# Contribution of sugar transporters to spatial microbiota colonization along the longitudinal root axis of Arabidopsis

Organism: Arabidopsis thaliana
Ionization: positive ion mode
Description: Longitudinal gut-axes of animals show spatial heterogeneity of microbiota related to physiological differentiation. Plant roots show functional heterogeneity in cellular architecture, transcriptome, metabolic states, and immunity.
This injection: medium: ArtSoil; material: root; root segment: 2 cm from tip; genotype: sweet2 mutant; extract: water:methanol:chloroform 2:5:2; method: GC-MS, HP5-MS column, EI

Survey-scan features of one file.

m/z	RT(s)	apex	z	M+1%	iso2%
113.0	795	5.1e3	-	-	-
116.0	795	5.1e3	-	-	-
188.1	795	4.9e3	-	-	-
230.1	795	4.5e3	-	-	-
305.1	795	4.5e3	-	-	-
132.0	795	3.9e3	-	-	-
175.0	795	3.9e3	-	-	-
211.1	795	3.6e3	-	-	-
115.0	795	3.6e3	-	-	-
245.1	795	3.3e3	-	-	-
345.1	795	3.2e3	-	-	-
143.0	795	2.9e3	-	-	-
329.1	795	2.7e3	-	-	-
301.1	795	2.6e3	-	-	-
177.0	795	2.2e3	-	-	-
172.0	795	2.1e3	-	-	-
145.0	795	2.1e3	-	-	-
214.0	795	1.9e3	-	-	-
419.2	795	1.9e3	1	43	25
201.0	795	1.8e3	-	-	-
173.0	795	1.7e3	-	-	-
346.1	795	1.7e3	-	-	-
112.0	795	1.7e3	-	-	-
154.0	795	1.7e3	-	-	-
434.2	795	1.6e3	1	42	-
271.1	795	1.6e3	-	-	-
255.1	795	1.5e3	-	-	-
151.0	795	1.4e3	-	-	-
83.0	795	1.4e3	-	-	-
246.0	795	1.2e3	-	-	-
288.0	795	1.2e3	-	-	-
144.0	795	1.2e3	-	-	-
101.0	795	5.3e3	-	-	-
291.1	795	4.6e3	1	33	22
306.1	795	4.4e3	-	-	-
344.2	795	4.3e3	-	-	-
100.0	795	4.1e3	-	-	-
89.0	795	4.0e3	-	-	-
244.1	795	4.0e3	-	-	-
139.1	795	3.8e3	-	-	-
